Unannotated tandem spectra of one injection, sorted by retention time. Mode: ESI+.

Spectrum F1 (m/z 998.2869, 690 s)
m/z 355.0693 (I=100) 356.0699 (I=68) 299.0627 (I=61) 429.0884 (I=60) 371.1024 (I=44) 357.0656 (I=32) 359.0282 (I=29) 445.1186 (I=27) 223.0660 (I=24) 285.0075 (I=19) 430.0992 (I=18) 341.0155 (I=17) 221.0862 (I=12) 417.0373 (I=11) 281.0504 (I=11) 434.1775 (I=11) 360.0210 (I=11) 286.0120 (I=10) 239.0977 (I=10) 362.0368 (I=9) 297.0789 (I=9) 879.7349 (I=9)

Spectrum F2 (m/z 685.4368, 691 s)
m/z 685.4344 (I=100) 615.4946 (I=42) 616.5014 (I=26) 617.5117 (I=9) 313.1943 (I=8) 545.3649 (I=8) 608.3851 (I=7) 447.2984 (I=6) 552.3282 (I=6) 331.3072 (I=6) 440.2876 (I=6) 506.3296 (I=6) 505.3354 (I=5) 682.6321 (I=5) 673.5347 (I=5) 554.3668 (I=5) 373.2392 (I=5) 434.3067 (I=5) 679.4633 (I=5) 265.2499 (I=5) 568.3578 (I=5) 342.9957 (I=5)

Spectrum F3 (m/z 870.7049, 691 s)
m/z 295.0823 (I=100) 313.0952 (I=40) 267.0866 (I=29) 575.5106 (I=27) 314.1031 (I=25) 807.5701 (I=24) 285.0981 (I=20) 286.1013 (I=16) 323.1564 (I=16) 265.1727 (I=15) 487.2204 (I=15) 243.0723 (I=14) 381.1620 (I=14) 576.2061 (I=14) 727.9172 (I=14) 579.3502 (I=13) 285.1674 (I=13) 355.0648 (I=12) 287.1031 (I=12) 868.6674 (I=12) 239.0929 (I=12) 256.0822 (I=11)

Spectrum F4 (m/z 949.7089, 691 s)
m/z 949.7097 (I=100) 653.4761 (I=24) 313.2028 (I=21) 947.6719 (I=21) 879.7397 (I=20) 727.4839 (I=20) 880.7537 (I=20) 946.7394 (I=19) 245.0972 (I=17) 711.1194 (I=17) 376.1392 (I=17) 947.7357 (I=16) 945.7435 (I=16) 887.7208 (I=15) 189.0851 (I=15) 369.0791 (I=14) 946.6729 (I=14) 806.5468 (I=13) 779.4719 (I=13) 687.3394 (I=13) 784.5513 (I=13) 631.4923 (I=12)

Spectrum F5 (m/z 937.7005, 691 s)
m/z 879.7441 (I=100) 880.7562 (I=46) 229.1406 (I=37) 727.4562 (I=34) 934.6707 (I=32) 597.4760 (I=31) 937.6990 (I=29) 481.3069 (I=24) 321.0835 (I=24) 232.0979 (I=23) 729.4999 (I=23) 933.5956 (I=22) 599.3723 (I=22) 375.1442 (I=21) 844.4846 (I=21) 299.1993 (I=20) 766.5883 (I=20) 240.0949 (I=19) 593.4166 (I=19) 507.3013 (I=19) 430.0935 (I=17) 332.9814 (I=16)

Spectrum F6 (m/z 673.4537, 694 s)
m/z 671.4207 (I=100) 615.4883 (I=54) 297.2777 (I=31) 669.9116 (I=24) 616.4808 (I=22) 222.1541 (I=21) 197.0729 (I=21) 505.3227 (I=20) 615.5808 (I=19) 323.1717 (I=18) 319.1366 (I=16) 505.4342 (I=16) 320.1055 (I=16) 573.3517 (I=16) 568.7903 (I=15) 540.4725 (I=14) 613.3575 (I=14) 527.3606 (I=14) 565.0238 (I=14) 606.4239 (I=13) 650.4343 (I=12) 544.2571 (I=11)

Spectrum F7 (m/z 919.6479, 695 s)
m/z 919.6506 (I=100) 915.6827 (I=28) 917.6360 (I=22) 217.1005 (I=17) 916.6699 (I=14) 853.7295 (I=14) 311.2943 (I=12) 309.2782 (I=10) 898.5424 (I=9) 917.7487 (I=8) 296.2343 (I=7) 213.1424 (I=7) 311.1039 (I=7) 860.6074 (I=7) 216.1253 (I=7) 217.1421 (I=7) 917.8357 (I=6) 746.5333 (I=6) 504.2512 (I=6) 581.4129 (I=5) 603.5469 (I=5) 641.5167 (I=5)

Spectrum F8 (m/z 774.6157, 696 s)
m/z 706.6346 (I=100) 707.6299 (I=51) 223.0613 (I=21) 772.5621 (I=18) 708.6215 (I=17) 705.4854 (I=17) 355.0611 (I=14) 429.0859 (I=13) 309.2771 (I=12) 332.2538 (I=12) 356.0873 (I=12) 706.7025 (I=12) 728.6366 (I=11) 717.5508 (I=11) 297.0762 (I=10) 278.1401 (I=10) 268.1204 (I=9) 687.5104 (I=9) 739.4210 (I=9) 297.2866 (I=9) 771.6971 (I=9) 591.3604 (I=8)

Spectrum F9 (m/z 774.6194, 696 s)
m/z 706.6305 (I=100) 707.6371 (I=25) 371.0972 (I=18) 706.4818 (I=12) 184.0880 (I=9) 729.6114 (I=9) 308.2715 (I=8) 708.6521 (I=7) 728.6477 (I=7) 299.0750 (I=6) 189.0178 (I=6) 500.3558 (I=6) 709.6586 (I=6) 634.4156 (I=6) 772.6334 (I=6) 705.6246 (I=5) 660.4389 (I=5) 454.2424 (I=5) 763.4449 (I=5) 286.0117 (I=5) 254.0982 (I=5) 679.4924 (I=4)

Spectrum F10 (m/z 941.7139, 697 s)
m/z 941.7151 (I=100) 880.7462 (I=22) 879.7302 (I=20) 939.6706 (I=14) 676.3610 (I=11) 881.7435 (I=10) 320.0715 (I=9) 939.2296 (I=9) 939.8179 (I=8) 421.1486 (I=7) 853.7310 (I=6) 829.5872 (I=6) 577.4225 (I=6) 415.0378 (I=6) 356.0590 (I=6) 720.6404 (I=6) 491.3219 (I=5) 575.4011 (I=5) 247.1206 (I=5) 395.1659 (I=5) 188.0881 (I=5) 887.7199 (I=5)

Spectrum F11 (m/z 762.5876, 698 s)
m/z 762.5904 (I=100) 706.6304 (I=68) 705.5015 (I=63) 579.3568 (I=35) 707.6351 (I=26) 184.0753 (I=23) 650.4609 (I=23) 706.5040 (I=23) 606.4705 (I=17) 651.4619 (I=13) 327.0808 (I=13) 530.3768 (I=12) 625.4989 (I=12) 492.3238 (I=11) 494.3558 (I=11) 621.4864 (I=10) 761.0341 (I=10) 438.2899 (I=9) 580.3657 (I=8) 324.1494 (I=8) 215.1370 (I=8) 448.3418 (I=8)

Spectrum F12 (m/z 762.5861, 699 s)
m/z 762.5860 (I=100) 705.4950 (I=72) 706.6332 (I=47) 579.3605 (I=35) 706.4961 (I=33) 650.4625 (I=31) 453.2168 (I=24) 707.6294 (I=22) 606.4724 (I=19) 580.3686 (I=18) 604.4478 (I=17) 651.4649 (I=12) 184.0739 (I=11) 327.0835 (I=11) 607.4736 (I=11) 538.3449 (I=10) 652.4784 (I=10) 599.5024 (I=9) 520.3297 (I=8) 492.3340 (I=7) 454.2208 (I=7) 495.3494 (I=7)

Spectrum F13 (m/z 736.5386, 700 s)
m/z 719.5172 (I=100) 720.5163 (I=41) 593.3768 (I=38) 615.5046 (I=29) 579.3586 (I=26) 453.2152 (I=21) 721.5249 (I=20) 580.3630 (I=18) 733.3531 (I=16) 466.3199 (I=12) 594.3661 (I=12) 599.5112 (I=11) 714.6802 (I=10) 411.3901 (I=10) 175.0127 (I=9) 677.6208 (I=9) 461.2081 (I=9) 377.2083 (I=9) 702.4838 (I=9) 594.6944 (I=8) 259.1570 (I=8) 447.2895 (I=8)

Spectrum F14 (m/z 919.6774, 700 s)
m/z 919.6692 (I=100) 309.2768 (I=26) 308.2653 (I=22) 917.6467 (I=15) 310.2850 (I=12) 362.1605 (I=11) 217.1080 (I=9) 858.6021 (I=8) 359.0281 (I=7) 915.6656 (I=6) 859.6277 (I=6) 854.7585 (I=5) 360.1386 (I=4) 917.7488 (I=4) 915.5972 (I=4) 705.5138 (I=4) 311.1098 (I=3) 871.5234 (I=3) 806.5526 (I=3) 304.9811 (I=3) 917.5280 (I=3) 361.1339 (I=3)

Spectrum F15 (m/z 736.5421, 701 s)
m/z 719.5162 (I=100) 593.3763 (I=59) 720.5235 (I=46) 594.3822 (I=19) 467.2311 (I=18) 580.3612 (I=14) 579.3760 (I=13) 200.1490 (I=12) 315.1601 (I=11) 734.5604 (I=10) 717.5214 (I=9) 329.2682 (I=9) 521.4052 (I=9) 383.3652 (I=9) 719.0114 (I=9) 721.5215 (I=9) 670.9615 (I=8) 333.2723 (I=8) 594.3194 (I=8) 733.5519 (I=8) 597.5237 (I=7) 190.1646 (I=7)

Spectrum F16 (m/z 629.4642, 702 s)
m/z 629.4617 (I=100) 355.0638 (I=22) 489.3235 (I=20) 490.3237 (I=16) 223.0585 (I=15) 227.0210 (I=13) 249.1118 (I=12) 627.9393 (I=12) 357.0770 (I=11) 627.5709 (I=10) 311.1110 (I=10) 349.1491 (I=10) 207.1137 (I=9) 376.3154 (I=8) 491.3129 (I=8) 626.5110 (I=7) 362.2739 (I=7) 325.9826 (I=7) 299.0508 (I=6) 433.2515 (I=6) 282.0479 (I=6) 349.2636 (I=6)

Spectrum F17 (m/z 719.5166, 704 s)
m/z 705.4974 (I=100) 579.3572 (I=86) 453.2180 (I=41) 580.3597 (I=23) 706.5092 (I=22) 719.5114 (I=18) 593.3721 (I=17) 594.3876 (I=16) 454.2246 (I=15) 717.4511 (I=14) 278.2173 (I=11) 355.0717 (I=11) 715.5997 (I=11) 465.3731 (I=10) 529.5134 (I=8) 616.3951 (I=8) 577.5106 (I=7) 586.4265 (I=7) 265.2543 (I=7) 451.3658 (I=7) 716.6038 (I=7) 302.2271 (I=7)

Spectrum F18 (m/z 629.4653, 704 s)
m/z 629.4655 (I=100) 489.3152 (I=29) 627.4277 (I=16) 389.2537 (I=12) 349.1668 (I=8) 490.3077 (I=6) 339.1074 (I=6) 302.1748 (I=6) 415.2949 (I=6) 269.2410 (I=6) 572.2160 (I=6) 187.0374 (I=6) 510.4606 (I=6) 281.0524 (I=5) 272.1115 (I=5) 350.1526 (I=5) 305.0932 (I=5) 293.0859 (I=5) 465.3047 (I=5) 493.7153 (I=5) 559.5186 (I=4) 560.5172 (I=4)

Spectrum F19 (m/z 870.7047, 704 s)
m/z 309.2802 (I=100) 307.2626 (I=54) 310.2832 (I=20) 308.2712 (I=13) 311.2870 (I=9) 359.2997 (I=5) 307.1216 (I=5) 291.2715 (I=4) 741.5202 (I=4) 867.6348 (I=4) 593.2867 (I=4) 366.1139 (I=4) 807.5598 (I=4) 747.4951 (I=4) 707.4257 (I=3) 358.1026 (I=3) 584.9482 (I=3) 614.7036 (I=3) 312.2749 (I=3) 318.0046 (I=3) 363.1994 (I=3) 613.4609 (I=3)

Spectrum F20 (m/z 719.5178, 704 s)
m/z 705.5015 (I=100) 579.3569 (I=56) 453.2171 (I=39) 580.3658 (I=23) 467.2377 (I=22) 593.3750 (I=20) 251.0484 (I=14) 454.2202 (I=14) 706.5086 (I=13) 251.2010 (I=12) 601.5096 (I=12) 717.4439 (I=12) 243.1761 (I=11) 437.2045 (I=10) 537.3185 (I=10) 623.5107 (I=10) 327.0782 (I=9) 340.0823 (I=9) 187.1492 (I=9) 364.1657 (I=9) 717.4884 (I=9) 243.0939 (I=8)

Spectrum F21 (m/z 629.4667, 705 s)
m/z 629.4673 (I=100) 489.3073 (I=10) 627.4586 (I=10) 303.0201 (I=9) 487.8296 (I=7) 389.2511 (I=7) 482.3515 (I=7) 362.3389 (I=7) 349.1495 (I=7) 490.3125 (I=6) 626.6631 (I=6) 603.4144 (I=6) 285.0049 (I=6) 362.2691 (I=5) 433.2536 (I=5) 493.1241 (I=5) 275.0824 (I=5) 542.4632 (I=5) 325.3138 (I=5) 350.1677 (I=5) 359.0325 (I=4) 271.1107 (I=4)

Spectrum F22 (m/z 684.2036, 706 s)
m/z 359.0284 (I=100) 355.0703 (I=57) 360.0268 (I=38) 225.0408 (I=35) 341.0176 (I=32) 239.0957 (I=30) 429.0856 (I=28) 299.0616 (I=27) 361.0264 (I=20) 356.0704 (I=19) 285.0092 (I=17) 430.0918 (I=15) 221.0830 (I=14) 418.9956 (I=12) 281.0525 (I=10) 342.0204 (I=9) 266.9974 (I=8) 400.9817 (I=8) 357.0699 (I=8) 431.0849 (I=8) 207.0288 (I=6) 300.0606 (I=6)

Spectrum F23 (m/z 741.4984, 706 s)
m/z 741.4951 (I=100) 720.5052 (I=4) 599.5109 (I=3) 259.2352 (I=3) 454.2313 (I=3) 739.7664 (I=3) 739.4788 (I=2) 578.5129 (I=2) 194.0905 (I=2) 328.0961 (I=2) 468.2542 (I=2) 677.5886 (I=2) 605.5511 (I=2) 242.1431 (I=2) 389.2469 (I=2) 543.3984 (I=2) 739.5239 (I=2) 505.3443 (I=2) 351.1848 (I=2) 263.2598 (I=2) 437.3499 (I=2) 271.0929 (I=2)

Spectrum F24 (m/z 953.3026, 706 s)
m/z 237.0783 (I=100) 238.0813 (I=30) 239.0776 (I=15) 311.0968 (I=11) 429.0914 (I=7) 312.0937 (I=6) 240.0778 (I=4) 951.7750 (I=4) 355.0693 (I=3) 313.1078 (I=3) 299.0652 (I=3) 422.2172 (I=3) 460.1353 (I=3) 881.7516 (I=2) 502.2184 (I=2) 609.4205 (I=2) 951.6908 (I=2) 573.5103 (I=2) 788.4949 (I=2)

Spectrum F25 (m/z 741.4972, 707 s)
m/z 741.4957 (I=100) 720.5302 (I=5) 600.5130 (I=4) 739.5210 (I=4) 455.2167 (I=3) 739.4794 (I=3) 721.5207 (I=3) 722.5227 (I=3) 595.3723 (I=3) 594.3794 (I=2) 599.5018 (I=2) 591.3555 (I=2) 395.3756 (I=2) 581.3555 (I=2) 321.2851 (I=2) 327.0916 (I=2) 593.0530 (I=2) 515.3602 (I=2) 406.1807 (I=2) 232.1342 (I=2) 245.2249 (I=2) 468.2298 (I=2)

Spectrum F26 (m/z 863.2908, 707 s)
m/z 237.0769 (I=100) 238.0793 (I=35) 239.0830 (I=12) 806.5632 (I=6) 861.6504 (I=6) 311.0926 (I=6) 459.1311 (I=5) 241.0933 (I=5) 207.0751 (I=5) 207.0386 (I=5) 747.4848 (I=4) 847.3269 (I=4) 745.4921 (I=4) 608.1992 (I=4) 860.6442 (I=4) 430.0789 (I=4) 727.4900 (I=4) 783.5493 (I=4) 534.3638 (I=4) 457.1849 (I=4) 313.1033 (I=4) 341.0118 (I=3)

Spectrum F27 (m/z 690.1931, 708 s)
m/z 361.0254 (I=100) 360.0254 (I=94) 359.0326 (I=52) 239.0923 (I=38) 363.0245 (I=36) 241.0937 (I=33) 242.0980 (I=32) 362.0302 (I=31) 431.0825 (I=30) 687.1231 (I=29) 358.0686 (I=29) 355.0657 (I=29) 343.0103 (I=29) 344.0263 (I=27) 686.8066 (I=26) 285.0121 (I=25) 300.0628 (I=24) 357.0675 (I=23) 225.0461 (I=21) 301.0594 (I=18) 419.0364 (I=17) 299.0634 (I=17)

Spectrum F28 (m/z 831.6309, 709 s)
m/z 831.6331 (I=100) 285.0988 (I=20) 267.0867 (I=17) 773.5958 (I=5) 299.0598 (I=5) 221.0877 (I=5) 309.2773 (I=4) 355.0721 (I=4) 219.1031 (I=4) 239.1032 (I=4) 705.5132 (I=4) 769.6287 (I=3) 359.0295 (I=3) 223.0661 (I=3) 236.0320 (I=3) 590.3606 (I=3) 737.5159 (I=3) 829.6401 (I=3) 750.7102 (I=3) 221.1859 (I=2) 268.0822 (I=2) 356.0729 (I=2)

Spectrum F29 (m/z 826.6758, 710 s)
m/z 309.2787 (I=100) 307.2612 (I=58) 236.0297 (I=27) 267.0833 (I=26) 310.2845 (I=23) 285.0993 (I=23) 323.2916 (I=15) 824.7878 (I=12) 241.1156 (I=11) 308.2719 (I=11) 322.2138 (I=10) 324.2739 (I=9) 590.5124 (I=9) 205.0860 (I=9) 299.0656 (I=8) 710.5419 (I=8) 452.3285 (I=8) 602.5133 (I=8) 395.1819 (I=8) 268.0930 (I=8) 824.5104 (I=7) 209.1539 (I=7)

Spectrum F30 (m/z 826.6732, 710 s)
m/z 309.2766 (I=100) 307.2622 (I=58) 308.2634 (I=43) 236.0319 (I=42) 310.2812 (I=23) 267.0902 (I=23) 602.5111 (I=19) 265.0713 (I=19) 286.0977 (I=15) 824.8285 (I=13) 307.0805 (I=12) 325.1105 (I=12) 239.0955 (I=11) 284.0869 (I=10) 527.4985 (I=10) 823.7070 (I=9) 285.1023 (I=9) 211.0927 (I=9) 547.3406 (I=9) 275.2148 (I=9) 213.1595 (I=8) 266.0728 (I=8)

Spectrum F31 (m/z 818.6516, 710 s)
m/z 818.6428 (I=100) 751.6724 (I=30) 662.5284 (I=27) 297.2746 (I=23) 706.5203 (I=19) 708.5325 (I=18) 603.4425 (I=17) 548.3845 (I=17) 750.6454 (I=17) 239.0977 (I=16) 392.2733 (I=16) 707.5889 (I=15) 594.4017 (I=14) 602.5084 (I=14) 549.4167 (I=13) 339.0572 (I=13) 747.5991 (I=12) 306.1326 (I=12) 504.4050 (I=11) 605.5560 (I=11) 345.2168 (I=11) 762.5199 (I=11)

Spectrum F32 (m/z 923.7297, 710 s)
m/z 922.0090 (I=100) 380.1687 (I=16) 362.1621 (I=10) 921.7562 (I=7) 920.6777 (I=5) 922.0812 (I=5) 237.0826 (I=5) 344.1553 (I=4) 919.6946 (I=4) 355.0801 (I=4) 854.7284 (I=4) 921.6700 (I=3) 415.0503 (I=3) 922.1418 (I=3) 381.1674 (I=3) 360.0396 (I=3) 250.1169 (I=3) 398.1742 (I=3) 299.0636 (I=3) 601.4940 (I=3) 639.4875 (I=3) 229.0992 (I=2)

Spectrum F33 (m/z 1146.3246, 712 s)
m/z 429.0923 (I=100) 371.1001 (I=83) 355.0719 (I=81) 445.1186 (I=47) 356.0723 (I=44) 359.0341 (I=37) 285.0082 (I=35) 430.0896 (I=26) 299.0588 (I=23) 357.0680 (I=23) 447.1089 (I=19) 372.1033 (I=15) 281.0523 (I=14) 227.0482 (I=14) 373.1115 (I=13) 563.0713 (I=13) 801.2058 (I=12) 375.0878 (I=12) 297.0823 (I=12) 361.0288 (I=12) 820.4199 (I=12) 267.0005 (I=11)

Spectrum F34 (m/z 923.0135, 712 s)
m/z 923.0066 (I=100) 362.1618 (I=73) 919.6870 (I=54) 363.1609 (I=48) 380.1716 (I=46) 313.0944 (I=42) 237.0776 (I=26) 295.0782 (I=26) 381.1778 (I=24) 920.6746 (I=21) 296.0926 (I=21) 344.1682 (I=19) 334.1594 (I=19) 492.2907 (I=19) 299.0271 (I=18) 503.0203 (I=16) 547.3723 (I=16) 323.1136 (I=15) 360.1391 (I=15) 919.7453 (I=15) 288.1610 (I=15) 242.1162 (I=14)

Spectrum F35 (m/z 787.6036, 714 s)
m/z 787.6022 (I=100) 184.0752 (I=28) 575.5033 (I=17) 784.2079 (I=9) 739.4254 (I=7) 579.3809 (I=6) 724.1694 (I=5) 784.4840 (I=5) 785.6538 (I=5) 209.1865 (I=5) 263.2386 (I=5) 217.0309 (I=5) 508.3434 (I=5) 576.5121 (I=5) 309.2711 (I=4) 717.5715 (I=4) 301.2242 (I=4) 378.2965 (I=4) 635.3050 (I=3) 668.5412 (I=3) 571.5232 (I=3) 325.1240 (I=3)

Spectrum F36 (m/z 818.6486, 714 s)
m/z 818.6487 (I=100) 706.5228 (I=22) 707.5266 (I=14) 594.3950 (I=7) 576.3904 (I=5) 708.5236 (I=4) 530.3812 (I=3) 548.3981 (I=3) 660.5182 (I=3) 446.2496 (I=3) 464.2592 (I=3) 662.5328 (I=3) 595.3912 (I=2) 531.3858 (I=2) 532.3955 (I=2) 418.2598 (I=2) 482.2828 (I=2) 751.6547 (I=2) 663.5287 (I=2) 402.2685 (I=2) 178.0832 (I=2) 558.3592 (I=2)

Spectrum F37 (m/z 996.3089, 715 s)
m/z 355.0721 (I=100) 371.1017 (I=57) 429.0890 (I=56) 356.0691 (I=45) 299.0594 (I=36) 359.0262 (I=35) 285.0086 (I=19) 373.0828 (I=19) 879.7422 (I=19) 300.0674 (I=18) 360.0289 (I=18) 297.0826 (I=15) 430.0897 (I=13) 281.0500 (I=12) 372.0957 (I=12) 431.1006 (I=11) 357.0669 (I=11) 880.7562 (I=11) 358.0699 (I=10) 445.1231 (I=9) 223.0647 (I=9) 415.0323 (I=9)

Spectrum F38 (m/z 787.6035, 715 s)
m/z 787.6022 (I=100) 184.0782 (I=23) 784.4828 (I=10) 784.5310 (I=9) 784.1952 (I=7) 785.5911 (I=6) 784.5765 (I=6) 313.1932 (I=6) 784.8702 (I=5) 606.4576 (I=5) 208.9823 (I=5) 531.3495 (I=5) 783.8578 (I=5) 785.5062 (I=4) 449.3201 (I=4) 301.2804 (I=4) 783.5391 (I=4) 390.2009 (I=4) 575.5170 (I=4) 777.0669 (I=4) 309.2758 (I=4) 291.2051 (I=3)

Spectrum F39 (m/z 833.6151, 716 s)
m/z 833.6125 (I=100) 831.6319 (I=50) 267.0853 (I=16) 719.5040 (I=10) 494.0244 (I=8) 285.0945 (I=8) 225.1171 (I=8) 309.2975 (I=8) 358.0695 (I=8) 231.1923 (I=7) 720.5321 (I=7) 299.0696 (I=7) 831.0851 (I=6) 225.0495 (I=6) 661.5071 (I=6) 430.0944 (I=6) 451.3183 (I=5) 584.2869 (I=5) 283.0543 (I=5) 367.2215 (I=5) 707.5117 (I=5) 359.0318 (I=5)

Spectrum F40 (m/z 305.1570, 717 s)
m/z 305.1570 (I=100) 247.2219 (I=14) 167.1182 (I=14) 217.8714 (I=8) 303.1294 (I=5)

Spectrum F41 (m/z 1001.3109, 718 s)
m/z 355.0692 (I=100) 357.0682 (I=61) 356.0692 (I=55) 299.0613 (I=42) 359.0285 (I=38) 429.0909 (I=36) 371.1008 (I=34) 430.0909 (I=32) 431.0840 (I=32) 373.1009 (I=29) 372.0968 (I=26) 446.1182 (I=22) 358.0668 (I=20) 361.0286 (I=20) 360.0269 (I=19) 300.0667 (I=19) 223.0660 (I=18) 341.0116 (I=14) 375.0835 (I=14) 301.0597 (I=13) 879.7385 (I=13) 297.0859 (I=13)

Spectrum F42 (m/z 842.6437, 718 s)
m/z 842.6483 (I=100) 236.0266 (I=33) 840.6210 (I=30) 840.6714 (I=18) 728.4991 (I=13) 333.2066 (I=13) 263.1622 (I=10) 234.0867 (I=9) 368.3502 (I=9) 719.5092 (I=9) 705.4975 (I=8) 396.2823 (I=7) 493.3352 (I=7) 732.5052 (I=7) 336.2063 (I=6) 613.5665 (I=6) 629.4219 (I=5) 254.0446 (I=5) 583.4240 (I=5) 197.1485 (I=5) 746.4420 (I=5) 605.5571 (I=5)

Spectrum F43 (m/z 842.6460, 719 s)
m/z 842.6503 (I=100) 840.6333 (I=32) 840.7017 (I=8) 730.5137 (I=8) 728.5024 (I=7) 236.0373 (I=6) 597.4888 (I=5) 773.5587 (I=5) 337.1461 (I=5) 840.9144 (I=5) 230.0199 (I=5) 387.3579 (I=5) 572.3904 (I=5) 352.2143 (I=5) 747.9862 (I=5) 629.5500 (I=5) 351.2402 (I=5) 591.4122 (I=5) 645.5439 (I=4) 627.5508 (I=4) 580.3723 (I=4) 706.6180 (I=4)

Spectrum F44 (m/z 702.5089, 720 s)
m/z 702.5096 (I=100) 505.3446 (I=48) 429.2851 (I=45) 186.1258 (I=39) 621.4228 (I=39) 563.3814 (I=35) 582.3757 (I=30) 351.7322 (I=25) 331.2008 (I=24) 561.4998 (I=24) 387.2317 (I=23) 467.3081 (I=23) 699.4995 (I=22) 611.9101 (I=21) 299.2822 (I=21) 487.3264 (I=21) 430.0871 (I=21) 475.2981 (I=21) 371.2399 (I=21) 683.5114 (I=20) 359.0262 (I=19) 389.2480 (I=19)

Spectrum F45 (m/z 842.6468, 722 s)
m/z 842.6478 (I=100) 840.6301 (I=15) 236.0288 (I=7) 210.0761 (I=4) 279.1035 (I=3) 411.3753 (I=3) 729.5504 (I=3) 247.1456 (I=3) 415.3144 (I=3) 780.7234 (I=3) 297.0958 (I=2) 461.2567 (I=2) 487.3108 (I=2) 765.5270 (I=2) 219.0183 (I=2) 279.0805 (I=2) 290.1664 (I=2) 784.4836 (I=2) 632.3999 (I=2) 675.4938 (I=2) 251.0959 (I=2) 264.1435 (I=2)

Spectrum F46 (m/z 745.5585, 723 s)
m/z 745.5567 (I=100) 742.4967 (I=36) 633.4339 (I=24) 741.4980 (I=17) 743.5052 (I=13) 603.5466 (I=10) 743.5853 (I=8) 634.4359 (I=7) 604.5443 (I=5) 579.5267 (I=4) 308.2898 (I=4) 239.0500 (I=3) 265.2658 (I=3) 192.9855 (I=3) 227.1735 (I=3) 636.4453 (I=3) 439.2169 (I=3) 240.0714 (I=3) 635.4482 (I=2) 223.0630 (I=2) 605.5474 (I=2) 605.3791 (I=2)

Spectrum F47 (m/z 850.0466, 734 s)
m/z 807.9961 (I=100) 808.9976 (I=19) 588.5986 (I=11) 807.7776 (I=10) 810.0136 (I=9) 575.5022 (I=9) 608.7430 (I=8) 274.9619 (I=8) 408.0627 (I=8) 732.1755 (I=7) 495.2319 (I=7) 231.1086 (I=7) 232.9268 (I=7) 806.7446 (I=7) 584.1445 (I=7) 646.7870 (I=7) 509.7639 (I=6) 475.2202 (I=6) 736.8716 (I=6) 708.8502 (I=6) 741.5891 (I=6) 724.7419 (I=5)

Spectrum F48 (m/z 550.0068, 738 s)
m/z 431.5005 (I=100) 385.4755 (I=62) 453.9388 (I=60) 412.2844 (I=59) 505.8738 (I=59) 413.7891 (I=57) 451.0132 (I=56) 392.7961 (I=55) 219.9028 (I=54) 490.2783 (I=52) 518.9933 (I=52) 387.0585 (I=51) 254.9441 (I=49) 424.9762 (I=49) 461.1037 (I=48) 462.9965 (I=47) 450.9812 (I=46) 424.9434 (I=46) 387.9824 (I=44) 330.0555 (I=44) 203.1034 (I=43) 506.2056 (I=42)

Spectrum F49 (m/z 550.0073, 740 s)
m/z 431.4923 (I=100) 302.8155 (I=90) 513.0600 (I=87) 257.0273 (I=79) 533.0168 (I=77) 459.7005 (I=76) 516.5020 (I=76) 251.8635 (I=71) 534.9820 (I=69) 469.7151 (I=66) 361.8022 (I=64) 473.7922 (I=64) 248.9610 (I=62) 457.7291 (I=62) 442.4761 (I=61) 489.9857 (I=61) 378.3221 (I=61) 200.0039 (I=60) 422.4558 (I=58) 498.4885 (I=58) 379.8517 (I=57) 547.3774 (I=56)

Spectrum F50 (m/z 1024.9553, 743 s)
m/z 1001.9530 (I=100) 1003.9363 (I=64) 983.9268 (I=36) 950.9606 (I=23) 985.9304 (I=19) 1011.9213 (I=19) 1005.9580 (I=16) 1013.9291 (I=15) 881.7550 (I=15) 1012.0978 (I=14) 1002.8511 (I=13) 570.3900 (I=12) 1002.9655 (I=12) 864.7970 (I=11) 350.9966 (I=10) 479.7454 (I=10) 652.1465 (I=10) 517.2487 (I=10) 1003.1215 (I=10) 262.9245 (I=10) 962.9197 (I=10) 747.9965 (I=10)

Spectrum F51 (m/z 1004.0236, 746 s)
m/z 944.0016 (I=100) 945.0039 (I=31) 922.0069 (I=13) 983.9330 (I=9) 783.6175 (I=8) 906.6332 (I=7) 456.9688 (I=7) 922.9699 (I=7) 794.5422 (I=6) 322.7962 (I=6) 926.7676 (I=6) 709.1509 (I=5) 624.7924 (I=5) 822.9382 (I=5) 544.7492 (I=5) 809.6695 (I=5) 786.3988 (I=5) 808.7859 (I=5) 910.4659 (I=5) 834.9723 (I=5) 920.6897 (I=5) 1000.0504 (I=5)

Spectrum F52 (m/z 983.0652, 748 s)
m/z 922.0132 (I=100) 944.0008 (I=61) 909.1807 (I=21) 801.5646 (I=20) 763.2899 (I=20) 225.0415 (I=20) 324.9068 (I=18) 482.9488 (I=17) 367.9883 (I=16) 446.7798 (I=14) 628.9075 (I=13) 382.8972 (I=12) 753.1126 (I=12) 307.2060 (I=12) 859.5898 (I=11) 373.7986 (I=11) 877.4471 (I=11) 900.1390 (I=10) 922.9854 (I=10) 772.5535 (I=10) 789.9825 (I=10) 918.5158 (I=10)

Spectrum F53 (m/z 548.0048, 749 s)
m/z 545.9560 (I=100) 418.9648 (I=52) 412.4813 (I=46) 288.0552 (I=43) 480.4792 (I=43) 418.3496 (I=42) 508.2352 (I=42) 433.7474 (I=40) 424.4878 (I=39) 347.1414 (I=38) 428.7809 (I=38) 462.9882 (I=38) 382.3435 (I=37) 407.8289 (I=35) 441.4673 (I=34) 451.8315 (I=34) 534.9577 (I=34) 299.8717 (I=33) 441.5220 (I=33) 379.8455 (I=31) 485.8459 (I=31) 376.8997 (I=29)

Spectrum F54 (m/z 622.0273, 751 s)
m/z 622.0267 (I=100) 418.3390 (I=25) 382.4154 (I=19) 400.9697 (I=17) 474.9816 (I=16) 527.3973 (I=14) 561.8643 (I=13) 558.4445 (I=12) 470.8990 (I=11) 419.9005 (I=11) 539.9952 (I=10) 482.8988 (I=10) 427.7884 (I=9) 413.9784 (I=9) 380.7519 (I=8) 481.8243 (I=8) 401.8619 (I=8) 596.2172 (I=8) 502.1181 (I=6) 593.4873 (I=4)

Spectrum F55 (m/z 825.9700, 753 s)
m/z 825.9609 (I=100) 822.0115 (I=28) 520.7344 (I=15) 693.9198 (I=15) 438.1808 (I=13) 633.7692 (I=11) 545.2700 (I=10) 747.8119 (I=10) 754.7980 (I=9) 544.6370 (I=8) 666.8837 (I=8) 695.9427 (I=8) 547.8673 (I=7) 672.5872 (I=7) 699.9115 (I=6) 645.4991 (I=6)

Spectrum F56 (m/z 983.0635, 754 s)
m/z 922.0195 (I=100) 923.0128 (I=58) 943.9799 (I=43) 923.0723 (I=23) 696.7040 (I=20) 421.8764 (I=18) 944.9888 (I=17) 966.9670 (I=16) 399.7754 (I=15) 579.9074 (I=14) 818.5859 (I=11) 765.1483 (I=11) 789.9874 (I=9) 795.8641 (I=9) 853.6162 (I=9) 522.7442 (I=9) 705.6744 (I=9) 706.8867 (I=9) 810.6338 (I=8) 846.5451 (I=8) 881.9868 (I=7) 798.4526 (I=6)

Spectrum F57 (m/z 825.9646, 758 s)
m/z 825.9668 (I=100) 260.9352 (I=13) 445.1047 (I=12) 456.7544 (I=12) 823.0357 (I=12) 585.8102 (I=11) 777.0945 (I=11) 467.7931 (I=9) 582.7476 (I=9) 607.8937 (I=9) 584.7316 (I=9) 364.7869 (I=8) 455.7964 (I=8) 502.0855 (I=8) 522.4080 (I=8) 537.8004 (I=8) 616.8340 (I=7) 526.6142 (I=7) 822.0020 (I=7) 564.8208 (I=6) 572.9493 (I=6) 725.1767 (I=5)

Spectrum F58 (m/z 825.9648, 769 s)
m/z 825.9591 (I=100) 549.4769 (I=17) 556.5673 (I=15) 712.2779 (I=15) 823.0200 (I=14) 681.9344 (I=13) 740.6478 (I=12) 345.9585 (I=10) 342.8288 (I=10) 552.8456 (I=9) 389.0004 (I=9) 507.7519 (I=9) 554.8337 (I=9) 669.8126 (I=8) 400.8831 (I=8) 394.8378 (I=8) 582.7321 (I=8) 823.1490 (I=7) 490.9245 (I=7) 654.6906 (I=7) 650.6801 (I=6) 583.0645 (I=6)

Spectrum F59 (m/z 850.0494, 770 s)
m/z 807.9991 (I=100) 808.9981 (I=34) 675.9824 (I=10) 527.1874 (I=4) 558.8699 (I=3) 471.9733 (I=3) 640.9117 (I=3) 557.7375 (I=3) 445.1462 (I=3) 647.1045 (I=3) 808.1740 (I=2) 738.7283 (I=2) 551.9644 (I=2) 626.7198 (I=2) 695.0035 (I=2) 473.8122 (I=2) 684.5629 (I=2) 808.1057 (I=2)

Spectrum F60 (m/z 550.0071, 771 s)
m/z 517.8513 (I=100) 403.0750 (I=93) 377.9726 (I=86) 424.4755 (I=84) 457.0221 (I=76) 415.1565 (I=70) 501.1391 (I=65) 274.9026 (I=63) 545.9638 (I=59) 525.9202 (I=56) 433.9356 (I=50) 462.8946 (I=47) 489.4856 (I=45) 267.9880 (I=37)

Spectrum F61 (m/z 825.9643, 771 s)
m/z 825.9631 (I=100) 822.0176 (I=16) 342.4008 (I=14) 608.6500 (I=11) 550.0836 (I=10) 627.0062 (I=10) 464.1010 (I=10) 538.9899 (I=9) 619.1183 (I=9) 550.7933 (I=9) 548.5759 (I=8) 375.1160 (I=7) 599.0071 (I=7) 512.8032 (I=7) 297.9030 (I=7) 658.0281 (I=6) 705.4841 (I=6) 545.7874 (I=5) 692.7317 (I=4)

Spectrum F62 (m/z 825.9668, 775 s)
m/z 825.9644 (I=100) 434.8333 (I=13) 578.8743 (I=13) 482.7497 (I=12) 823.0124 (I=12) 652.6442 (I=12) 644.9106 (I=12) 532.8748 (I=10) 542.7274 (I=10) 665.2092 (I=9) 578.7955 (I=9) 603.8287 (I=9) 773.9976 (I=9) 684.5273 (I=9) 822.0178 (I=9) 663.7553 (I=8) 603.9476 (I=7) 582.1442 (I=7) 469.9121 (I=6) 480.0359 (I=5)

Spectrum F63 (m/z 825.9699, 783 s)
m/z 825.9683 (I=100) 528.8307 (I=14) 602.6788 (I=14) 581.9122 (I=12) 591.7609 (I=11) 205.0193 (I=11) 601.6592 (I=10) 692.1309 (I=10) 747.0286 (I=9) 574.7790 (I=9) 697.8559 (I=9) 637.0788 (I=9) 353.9406 (I=9) 452.9657 (I=8) 680.7733 (I=8) 607.7173 (I=8) 568.9477 (I=7) 550.6741 (I=7) 499.1341 (I=6) 822.0110 (I=6) 614.7680 (I=6) 656.9798 (I=5)

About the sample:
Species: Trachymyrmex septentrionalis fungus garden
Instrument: maXis
Method: C18 reversed phase, ESI, maXis Q-TOF
Material: fungus garden
Extract: dichloromethane/methanol
Data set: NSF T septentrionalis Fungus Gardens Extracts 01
